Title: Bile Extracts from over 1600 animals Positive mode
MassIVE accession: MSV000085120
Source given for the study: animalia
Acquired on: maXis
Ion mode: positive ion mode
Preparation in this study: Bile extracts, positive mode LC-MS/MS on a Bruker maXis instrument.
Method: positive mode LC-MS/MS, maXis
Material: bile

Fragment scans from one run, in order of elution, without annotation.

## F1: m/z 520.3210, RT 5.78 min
M/Z:
184.0717; 313.2676; 104.1063; 146.9813; 148.0020; 486.2616; 395.2871; 459.2408; 126.0207; 215.1466; 269.1869; 124.9965; 337.2717; 121.1054
INTENSITY:
999; 171; 170; 120; 114; 110; 87; 83; 74; 66; 57; 53; 52; 51

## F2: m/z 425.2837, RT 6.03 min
M/Z:
425.2872; 335.1857; 336.1916; 353.1909; 354.2085; 184.0781; 145.1031; 367.1461; 197.1142; 100.0753; 327.1491; 341.2020; 137.1322; 144.0942
INTENSITY:
999; 169; 107; 103; 96; 94; 81; 74; 72; 69; 68; 67; 65; 58

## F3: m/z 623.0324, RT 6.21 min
M/Z:
540.0082; 623.0344; 477.9874; 558.0184; 455.9875; 475.9929; 393.9662; 413.9778; 541.0071; 415.9706; 331.9529; 351.9651; 353.9551; 457.9852
INTENSITY:
999; 888; 392; 324; 244; 238; 222; 131; 121; 111; 106; 97; 87; 86

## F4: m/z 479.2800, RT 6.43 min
M/Z:
341.3023; 310.3065; 381.3171; 341.2443; 95.0862; 245.2211; 154.9926; 184.0659; 311.3082; 155.0116; 135.1118; 190.9609; 382.3040; 109.0971
INTENSITY:
999; 234; 216; 120; 74; 62; 53; 52; 52; 48; 48; 45; 44; 42

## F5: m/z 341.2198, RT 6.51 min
M/Z:
341.2201; 229.0927; 285.1569; 270.1363; 311.1808; 286.1604; 284.1450; 201.1013; 227.0952; 230.0678; 288.1211; 271.1370; 283.2661; 201.0687
INTENSITY:
999; 148; 121; 78; 42; 39; 33; 32; 29; 28; 27; 27; 26; 25

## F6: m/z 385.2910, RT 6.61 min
M/Z:
385.2878; 124.0889; 123.1119; 161.1276; 246.9909; 135.1174; 204.1178; 217.1191; 359.2242; 383.3264; 149.0899; 147.1072; 119.0773; 217.1026
INTENSITY:
999; 78; 76; 73; 62; 61; 59; 57; 57; 54; 53; 51; 50; 50

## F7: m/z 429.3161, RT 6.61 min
M/Z:
429.3151; 311.2997; 386.2976; 393.2400; 184.0608; 369.1711; 135.0902; 173.0851; 187.0806; 208.1019; 341.2402; 153.0117
INTENSITY:
999; 51; 46; 43; 40; 39; 38; 38; 38; 38; 37; 36

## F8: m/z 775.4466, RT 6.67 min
M/Z:
399.2149; 159.0080; 313.1790; 400.2198; 314.1833; 401.2159; 263.1932; 315.1749; 160.0053; 158.0001; 312.1722; 314.1337; 160.9955
INTENSITY:
999; 368; 356; 235; 101; 95; 47; 29; 15; 14; 14; 10; 10

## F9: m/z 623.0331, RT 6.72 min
M/Z:
540.0062; 623.0312; 558.0181; 477.9866; 475.9941; 455.9860; 283.0175; 393.9727; 415.9750; 443.2533; 341.3008; 413.9785; 331.9510; 541.0049
INTENSITY:
999; 903; 361; 349; 258; 209; 195; 189; 162; 154; 143; 143; 121; 92

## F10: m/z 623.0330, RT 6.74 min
M/Z:
540.0054; 623.0303; 477.9905; 558.0212; 475.9991; 393.9716; 455.9858; 413.9734; 283.0169; 415.9715; 541.0024; 331.9557; 341.3024; 351.9597
INTENSITY:
999; 879; 375; 314; 227; 198; 196; 180; 173; 170; 123; 112; 110; 109

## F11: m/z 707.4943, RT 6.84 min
M/Z:
707.4875; 277.2130; 197.1254; 339.2699; 184.0809; 142.9506; 644.0270; 288.1338; 200.9497; 190.1256; 179.1124; 643.9817; 245.1173; 277.1792
INTENSITY:
999; 78; 64; 62; 60; 50; 48; 46; 40; 39; 38; 38; 38; 36

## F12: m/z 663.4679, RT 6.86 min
M/Z:
337.2645; 622.0274; 285.1664; 271.1233; 205.0934; 182.0420; 335.1388; 343.2266; 342.2865; 597.2777
INTENSITY:
999; 984; 751; 669; 661; 533; 526; 526; 503; 503
